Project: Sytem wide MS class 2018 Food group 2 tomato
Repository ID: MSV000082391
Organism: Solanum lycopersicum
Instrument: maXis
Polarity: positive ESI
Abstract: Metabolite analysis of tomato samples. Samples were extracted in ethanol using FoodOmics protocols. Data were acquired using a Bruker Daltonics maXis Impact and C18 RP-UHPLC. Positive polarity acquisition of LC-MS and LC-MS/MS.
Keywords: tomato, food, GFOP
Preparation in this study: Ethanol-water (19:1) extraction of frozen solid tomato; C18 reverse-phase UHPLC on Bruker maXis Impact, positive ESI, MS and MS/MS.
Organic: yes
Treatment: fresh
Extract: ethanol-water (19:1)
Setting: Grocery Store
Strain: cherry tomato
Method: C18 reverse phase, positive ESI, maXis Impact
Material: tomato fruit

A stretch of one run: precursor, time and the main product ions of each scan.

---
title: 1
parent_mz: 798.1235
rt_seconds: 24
mz_values: [160.077, 622.029, 177.103, 161.079, 623.033]
intensity_values: [1000, 181, 157, 131, 29]

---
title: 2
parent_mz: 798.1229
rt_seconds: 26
mz_values: [160.077, 622.027, 177.103, 161.080, 623.030, 178.106]
intensity_values: [1000, 204, 157, 146, 36, 25]

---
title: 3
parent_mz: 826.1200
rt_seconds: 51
mz_values: [622.029, 188.072, 623.032, 205.097, 189.074, 624.031]
intensity_values: [1000, 272, 173, 109, 43, 23]

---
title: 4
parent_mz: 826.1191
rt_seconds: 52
mz_values: [622.029, 188.071, 623.033, 205.098, 189.074, 146.060, 206.101, 624.034]
intensity_values: [1000, 248, 157, 114, 47, 23, 22, 21]

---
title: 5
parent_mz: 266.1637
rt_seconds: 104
mz_values: [123.045, 222.114, 112.113, 129.141, 84.083, 165.061, 158.071, 124.050, 119.088]
intensity_values: [1000, 210, 195, 71, 61, 44, 40, 39, 35]

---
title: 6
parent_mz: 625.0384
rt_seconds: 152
mz_values: [622.029, 623.031, 540.006, 477.991, 558.016, 475.994, 393.971, 455.988]
intensity_values: [1000, 184, 114, 43, 42, 25, 24, 22]

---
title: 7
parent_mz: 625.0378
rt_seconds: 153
mz_values: [622.029, 623.032, 540.007, 477.990, 558.018, 475.995, 393.971, 455.988, 413.977]
intensity_values: [1000, 175, 119, 45, 43, 28, 27, 25, 21]

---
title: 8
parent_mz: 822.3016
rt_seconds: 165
mz_values: [177.055, 822.301, 142.086, 498.196, 178.057, 411.163, 203.054, 160.096, 145.030, 644.007, 499.203, 433.143, 462.173, 321.095, 125.062, 179.060, 339.104]
intensity_values: [1000, 182, 137, 133, 110, 96, 94, 90, 80, 66, 60, 53, 50, 48, 39, 33, 32]

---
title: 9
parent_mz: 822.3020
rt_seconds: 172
mz_values: [177.055, 339.107, 178.059, 145.028, 498.200, 321.096, 822.303, 142.086, 160.097, 340.112, 499.203, 480.190, 663.215, 117.033, 203.050]
intensity_values: [1000, 154, 133, 95, 85, 84, 81, 63, 62, 39, 32, 28, 27, 24, 22]

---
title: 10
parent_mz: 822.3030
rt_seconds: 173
mz_values: [177.055, 339.107, 178.059, 160.098, 145.028, 498.199, 321.098, 142.088, 822.305, 340.112, 145.048, 480.187, 195.066, 663.220]
intensity_values: [1000, 156, 117, 88, 74, 68, 66, 55, 47, 42, 34, 28, 26, 22]

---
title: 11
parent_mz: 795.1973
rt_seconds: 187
mz_values: [411.164, 795.193, 409.187, 227.128, 633.143, 412.169, 634.151, 331.102, 427.130, 209.115, 303.055, 410.189, 465.101, 304.053, 557.103, 191.107, 129.054, 228.131, 334.066, 413.168, 487.093, 518.153]
intensity_values: [1000, 523, 262, 218, 211, 193, 99, 87, 81, 49, 49, 46, 36, 35, 31, 28, 26, 26, 25, 25, 25, 25]

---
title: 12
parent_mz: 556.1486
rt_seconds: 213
mz_values: [153.019, 248.060, 146.027, 266.069, 273.073, 154.020, 188.038, 100.022, 511.178, 158.029, 230.049, 189.040]
intensity_values: [1000, 206, 172, 113, 105, 91, 66, 46, 41, 32, 31, 30]

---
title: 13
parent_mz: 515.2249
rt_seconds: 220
mz_values: [515.225, 428.193, 410.185, 429.197, 391.172, 430.183, 431.175, 163.038, 411.183, 366.199, 384.199, 132.104, 356.177, 165.090]
intensity_values: [1000, 590, 193, 189, 94, 89, 66, 65, 62, 49, 49, 48, 48, 46]

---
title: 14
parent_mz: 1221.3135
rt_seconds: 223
mz_values: [303.051, 465.104, 304.054, 466.107, 611.160, 305.056, 129.055]
intensity_values: [1000, 161, 156, 40, 27, 24, 22]

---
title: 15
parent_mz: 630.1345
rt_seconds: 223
mz_values: [303.050, 331.101, 395.029, 334.063, 325.036, 377.021, 419.030, 304.053, 324.026, 219.018, 503.050, 201.009, 476.082, 485.042, 129.056, 185.014, 396.031, 332.101, 476.579, 203.022, 487.081, 521.060, 237.026, 445.043, 365.073, 359.006, 158.995, 85.030]
intensity_values: [1000, 870, 265, 261, 223, 219, 209, 203, 170, 167, 156, 127, 126, 101, 92, 91, 88, 86, 86, 77, 69, 59, 58, 58, 57, 55, 54, 50]

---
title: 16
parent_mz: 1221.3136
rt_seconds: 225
mz_values: [621.179, 622.182, 303.051, 623.180, 603.168, 304.055, 465.103, 637.139, 624.655, 563.183, 501.137]
intensity_values: [1000, 320, 244, 73, 46, 45, 33, 31, 28, 26, 23]

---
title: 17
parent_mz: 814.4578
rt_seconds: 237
mz_values: [812.440, 814.456, 752.421, 754.436, 753.426, 590.372, 755.441, 574.375, 572.361, 632.379, 430.336, 435.272, 573.361, 255.210, 650.391, 605.368, 253.195, 543.335, 634.398, 273.221, 633.387, 592.383, 652.400, 575.378, 135.085, 436.282, 383.292, 431.337]
intensity_values: [1000, 980, 830, 429, 379, 247, 244, 240, 229, 159, 141, 115, 114, 97, 86, 83, 82, 78, 72, 71, 64, 61, 61, 58, 57, 55, 55, 53]

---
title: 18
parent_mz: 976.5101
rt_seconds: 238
mz_values: [976.511, 916.494, 917.488, 652.407, 592.383, 634.397, 574.376, 593.388, 635.398, 918.503, 575.379, 653.411, 163.043, 545.348, 754.431, 577.338, 539.113, 145.046, 755.443, 958.501, 814.456, 435.275, 594.396, 815.452, 540.122]
intensity_values: [1000, 203, 130, 93, 92, 83, 81, 58, 32, 31, 28, 26, 21, 20, 20, 18, 17, 17, 15, 15, 14, 14, 14, 14, 11]

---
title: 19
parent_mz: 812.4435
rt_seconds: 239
mz_values: [754.436, 812.444, 752.422, 753.423, 755.441, 592.385, 590.368, 574.373, 572.360, 634.394, 543.331, 632.376, 591.375, 253.196, 435.273, 545.345, 255.213, 593.387, 573.362, 575.375, 652.402, 635.398, 756.435, 165.091, 546.347, 650.386, 633.379, 544.337]
intensity_values: [1000, 727, 685, 391, 360, 313, 302, 284, 230, 128, 127, 119, 117, 115, 104, 101, 98, 94, 83, 82, 71, 61, 52, 45, 41, 41, 39, 38]

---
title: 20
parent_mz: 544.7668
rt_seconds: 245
mz_values: [535.762, 536.263, 457.206, 457.708, 536.764, 430.334, 448.344, 255.211, 161.134, 145.050, 273.222, 527.764, 458.209, 544.765, 435.275, 431.336, 449.345, 537.267, 97.029, 127.039, 512.241, 527.253, 526.756, 133.050, 163.060, 85.029, 528.262, 256.217]
intensity_values: [1000, 783, 521, 296, 211, 209, 143, 125, 111, 92, 73, 69, 68, 66, 61, 58, 53, 50, 46, 45, 45, 44, 41, 38, 37, 34, 33, 31]

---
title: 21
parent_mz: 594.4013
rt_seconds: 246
mz_values: [576.390, 577.396, 255.212, 594.396, 435.272, 592.387, 578.392, 256.215, 436.278, 430.341, 163.040, 273.219, 145.049, 161.132, 575.376, 147.118, 574.373]
intensity_values: [1000, 455, 289, 235, 204, 129, 126, 99, 95, 79, 70, 65, 64, 61, 56, 54, 51]

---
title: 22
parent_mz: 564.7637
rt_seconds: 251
mz_values: [535.761, 457.206, 536.264, 526.756, 527.256, 536.764, 457.709, 490.353, 512.244, 556.768, 430.332, 527.758, 145.050, 255.210, 537.267, 161.133, 512.746, 121.065, 458.209, 518.245, 545.348, 557.272, 127.040, 273.221, 412.320, 528.260, 491.358, 115.040]
intensity_values: [1000, 455, 445, 400, 201, 197, 161, 127, 115, 92, 82, 75, 69, 57, 52, 48, 48, 45, 42, 42, 34, 34, 32, 32, 30, 30, 29, 28]

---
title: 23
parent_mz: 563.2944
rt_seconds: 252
mz_values: [535.761, 457.206, 526.756, 536.263, 527.258, 457.709, 490.353, 512.243, 556.767, 430.332, 536.765, 161.133, 255.212, 145.050, 121.065, 527.759, 512.744, 491.360, 518.246, 458.211, 163.061, 557.268, 545.348, 412.323, 85.029, 127.040, 435.276, 97.028]
intensity_values: [1000, 394, 388, 351, 155, 144, 135, 114, 99, 96, 92, 78, 66, 65, 52, 45, 41, 39, 36, 36, 36, 33, 32, 32, 28, 28, 27, 26]

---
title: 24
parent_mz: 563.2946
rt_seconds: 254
mz_values: [535.760, 457.206, 526.756, 536.265, 527.255, 145.051, 121.065, 457.708, 512.243, 430.331, 490.357, 536.762, 255.210, 161.133, 556.765, 527.766, 115.041, 512.742, 518.247, 537.271, 458.210, 127.038, 517.753, 163.056, 85.029, 95.086, 97.030, 412.317]
intensity_values: [1000, 520, 435, 355, 156, 129, 128, 111, 106, 102, 90, 89, 87, 84, 82, 78, 76, 68, 56, 50, 48, 47, 45, 44, 43, 40, 40, 37]

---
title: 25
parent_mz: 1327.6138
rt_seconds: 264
mz_values: [415.322, 417.336, 416.327, 577.373, 579.388, 295.106, 163.060, 418.342, 325.113, 709.415, 399.325, 145.050, 397.315, 580.388, 259.081, 578.375, 181.123, 133.050, 85.030, 241.073, 457.155, 97.031, 127.042, 710.409, 711.421, 398.313, 163.039]
intensity_values: [1000, 479, 299, 175, 166, 130, 127, 100, 89, 82, 75, 67, 65, 56, 56, 51, 48, 33, 33, 33, 31, 26, 23, 23, 22, 22, 21]

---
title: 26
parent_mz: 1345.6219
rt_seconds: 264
mz_values: [415.322, 416.327, 577.375, 295.103, 417.332, 578.378, 163.062, 401.344, 325.115, 273.223, 579.385, 419.355, 418.339]
intensity_values: [1000, 278, 114, 67, 61, 49, 48, 47, 37, 35, 26, 24, 21]

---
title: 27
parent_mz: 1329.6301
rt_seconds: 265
mz_values: [417.336, 415.321, 579.391, 418.340, 295.103, 325.114, 163.060, 416.326, 580.391, 399.324, 145.050, 133.051, 577.371, 259.080, 273.223, 397.310, 457.157, 419.345, 127.039, 709.416, 400.326, 97.031, 215.182, 326.124, 578.382, 581.394, 241.070, 265.093]
intensity_values: [1000, 510, 443, 316, 226, 187, 175, 171, 168, 135, 121, 111, 101, 85, 67, 62, 60, 53, 45, 43, 42, 40, 40, 39, 38, 37, 36, 31]

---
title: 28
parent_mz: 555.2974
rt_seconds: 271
mz_values: [527.764, 457.207, 528.266, 457.712, 528.769, 414.334, 519.252, 518.757, 145.050, 149.098, 513.251, 161.133, 548.769, 163.116, 255.212, 474.356, 519.754, 435.274, 458.213, 273.224, 529.276, 97.030, 133.051, 115.039, 462.240, 121.102, 549.268, 127.042]
intensity_values: [1000, 600, 458, 238, 153, 125, 121, 120, 114, 99, 89, 86, 73, 62, 60, 59, 55, 54, 51, 50, 50, 45, 44, 43, 42, 40, 40, 38]

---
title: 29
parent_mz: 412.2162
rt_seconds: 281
mz_values: [412.215, 352.200, 186.057, 366.205, 350.215, 353.200, 123.029, 376.193]
intensity_values: [1000, 145, 89, 73, 65, 60, 46, 40]

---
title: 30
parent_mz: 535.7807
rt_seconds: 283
mz_values: [535.779, 430.374, 526.773, 527.277, 457.205, 527.785, 138.127, 431.374, 161.133, 95.085]
intensity_values: [1000, 154, 118, 108, 78, 66, 49, 46, 42, 41]

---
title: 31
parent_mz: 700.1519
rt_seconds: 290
mz_values: [273.077, 347.044, 153.018, 365.056, 274.081, 329.034, 601.100, 583.088, 147.045, 559.091, 539.098, 311.022, 602.109, 541.081, 348.048, 475.066, 644.016, 330.038, 584.091, 603.108, 275.084, 366.060, 481.044, 557.115]
intensity_values: [1000, 216, 214, 213, 170, 158, 146, 103, 101, 68, 65, 60, 56, 55, 46, 45, 41, 29, 29, 28, 24, 23, 22, 22]

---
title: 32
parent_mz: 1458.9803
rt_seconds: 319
mz_values: [1457.309, 1456.975, 1456.637, 229.156, 1419.287, 116.071, 1418.966, 1458.985, 1418.630, 86.099, 1419.625, 143.117, 1419.964, 272.162, 1451.622, 171.113, 1381.251, 1451.970, 1418.293, 215.137, 187.145, 1381.595, 1420.299, 1450.960, 1414.291, 1413.264, 1451.318, 1456.846]
intensity_values: [1000, 689, 325, 141, 126, 122, 116, 108, 102, 81, 79, 73, 70, 63, 59, 59, 51, 50, 49, 48, 46, 44, 43, 42, 38, 33, 33, 30]

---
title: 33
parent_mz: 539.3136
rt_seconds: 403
mz_values: [146.983, 337.276, 483.249, 338.276, 484.248, 86.097, 240.099, 164.995, 109.101, 359.257, 97.100, 473.202]
intensity_values: [1000, 810, 652, 198, 103, 76, 72, 71, 53, 47, 44, 40]

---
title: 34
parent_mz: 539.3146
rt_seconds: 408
mz_values: [483.250, 104.108, 146.982, 484.252, 337.276, 86.098, 537.301, 338.273, 176.993, 439.226]
intensity_values: [1000, 227, 222, 188, 152, 51, 31, 29, 27, 24]

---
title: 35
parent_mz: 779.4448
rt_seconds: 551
mz_values: [184.075, 653.438, 779.444, 654.441, 671.451, 185.077, 277.182, 499.217, 721.484, 351.218, 335.186, 207.997, 125.001, 590.451]
intensity_values: [1000, 351, 294, 183, 41, 36, 36, 35, 31, 30, 29, 28, 27, 27]

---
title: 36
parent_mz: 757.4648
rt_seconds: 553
mz_values: [184.074, 277.179, 613.447, 614.451, 137.060, 278.183, 337.279, 249.182, 575.495, 573.472, 175.108]
intensity_values: [1000, 355, 273, 211, 179, 102, 88, 69, 69, 56, 55]

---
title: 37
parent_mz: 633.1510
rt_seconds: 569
mz_values: [633.151, 357.068]
intensity_values: [1000, 57]

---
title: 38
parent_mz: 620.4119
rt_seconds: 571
mz_values: [540.006, 477.989, 620.410, 558.017, 393.971, 455.988, 475.994, 413.975, 415.975, 331.953, 541.013, 351.961, 291.936, 457.979, 353.953, 559.020, 290.927, 395.969, 269.934, 478.991, 329.960, 267.943, 289.944, 476.995, 309.952, 287.948, 373.966, 602.026]
intensity_values: [1000, 398, 372, 368, 238, 218, 187, 161, 153, 134, 90, 80, 68, 63, 53, 53, 49, 49, 44, 41, 39, 37, 35, 31, 29, 28, 27, 27]

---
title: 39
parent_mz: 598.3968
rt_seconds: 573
mz_values: [598.398, 200.952]
intensity_values: [1000, 63]

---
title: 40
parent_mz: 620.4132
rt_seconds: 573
mz_values: [540.007, 477.989, 558.018, 475.995, 455.989, 393.971, 415.972, 413.978, 541.010, 289.944, 351.960, 457.983, 331.953, 620.407, 352.949, 287.947, 290.925, 416.956, 353.962, 478.990, 291.943, 311.946, 269.937, 349.960, 391.976, 395.962, 602.019, 329.958]
intensity_values: [1000, 424, 292, 217, 191, 170, 139, 117, 102, 84, 83, 79, 77, 67, 54, 47, 46, 46, 45, 43, 39, 38, 38, 37, 32, 32, 29, 26]

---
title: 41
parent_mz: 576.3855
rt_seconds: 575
mz_values: [576.387, 184.889, 573.481]
intensity_values: [1000, 58, 47]

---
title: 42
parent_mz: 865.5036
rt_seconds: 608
mz_values: [797.517, 798.522, 519.296, 799.509, 819.501, 184.077]
intensity_values: [1000, 459, 146, 79, 53, 47]

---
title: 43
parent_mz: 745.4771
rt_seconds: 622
mz_values: [148.998, 745.476, 621.486, 619.469, 743.461, 603.534, 620.474, 599.501, 604.535, 597.486, 467.253, 622.490, 600.508, 263.235, 598.486, 465.240, 466.245, 742.451, 575.502, 742.511, 301.216, 123.116, 605.539, 601.513, 167.009, 487.229, 638.480, 170.979]
intensity_values: [1000, 507, 394, 375, 375, 287, 208, 162, 160, 148, 130, 106, 93, 90, 88, 81, 79, 77, 59, 57, 53, 51, 51, 40, 37, 33, 33, 32]

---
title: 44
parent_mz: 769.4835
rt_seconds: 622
mz_values: [767.460, 769.477, 195.002, 325.212, 164.010, 489.237, 323.200, 467.253, 575.501, 723.486, 487.227, 465.234, 576.501, 647.496, 625.528]
intensity_values: [1000, 556, 378, 195, 128, 105, 83, 81, 76, 65, 56, 55, 50, 49, 47]

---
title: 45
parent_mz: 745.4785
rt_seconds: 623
mz_values: [148.998, 745.476, 619.471, 743.456, 621.486, 597.485, 620.473, 603.538, 467.255, 598.489, 599.499, 465.233, 604.542, 622.481, 742.447, 167.011, 600.504, 135.118, 485.269, 263.235, 637.485, 121.102, 601.509, 605.539, 133.100, 623.496, 301.211, 95.085]
intensity_values: [1000, 569, 424, 324, 269, 253, 214, 202, 168, 130, 103, 87, 82, 78, 72, 64, 48, 43, 42, 42, 42, 40, 39, 39, 38, 38, 36, 35]

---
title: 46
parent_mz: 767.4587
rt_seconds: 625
mz_values: [767.458, 195.003, 489.236, 325.213, 468.260, 487.222, 467.254, 323.195, 490.237, 465.238, 764.576, 603.529, 723.501, 170.980, 765.532, 625.517, 120.966, 164.009, 226.956]
intensity_values: [1000, 279, 110, 83, 67, 64, 59, 57, 55, 50, 50, 48, 47, 44, 43, 39, 36, 33, 33]

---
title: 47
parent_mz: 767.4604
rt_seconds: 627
mz_values: [767.461, 195.002, 325.217, 489.233, 467.256, 323.194, 465.240, 575.503, 765.540, 487.221, 226.952, 603.532, 170.983, 326.213, 723.496, 466.244, 490.256, 488.234, 164.009, 764.569]
intensity_values: [1000, 158, 135, 106, 69, 56, 55, 50, 45, 45, 44, 42, 40, 40, 40, 37, 36, 35, 34, 28]

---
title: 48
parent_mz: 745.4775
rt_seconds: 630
mz_values: [148.998, 745.477, 619.471, 620.473, 597.489, 743.461, 621.483, 598.489, 467.254, 603.536, 599.499, 465.240, 167.006, 622.486, 466.242, 150.001, 109.103, 121.101, 575.500, 261.223, 485.265, 637.485, 600.502, 742.438, 638.497, 95.088, 133.103, 123.117]
intensity_values: [1000, 799, 681, 371, 281, 191, 165, 143, 140, 97, 88, 78, 69, 56, 44, 43, 37, 37, 34, 34, 33, 29, 26, 26, 24, 23, 23, 22]

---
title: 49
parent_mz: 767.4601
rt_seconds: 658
mz_values: [767.463, 325.215, 487.225, 467.249, 170.980, 317.876, 323.191, 489.239, 465.241, 468.262, 226.959, 765.533, 195.004, 295.897, 216.928]
intensity_values: [1000, 159, 106, 95, 86, 86, 78, 78, 67, 60, 54, 49, 47, 43, 39]

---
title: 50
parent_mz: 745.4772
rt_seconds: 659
mz_values: [148.998, 745.476, 619.471, 743.461, 620.475, 621.484, 597.491, 467.254, 598.494, 465.240, 216.923, 622.486, 167.010, 600.510, 485.269, 301.215, 107.087]
intensity_values: [1000, 839, 637, 339, 292, 233, 232, 148, 141, 133, 117, 76, 67, 66, 63, 57, 50]

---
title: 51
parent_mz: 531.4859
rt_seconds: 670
mz_values: [531.485, 158.966, 90.977, 368.955, 226.953, 195.970, 184.889]
intensity_values: [1000, 128, 87, 57, 52, 51, 49]
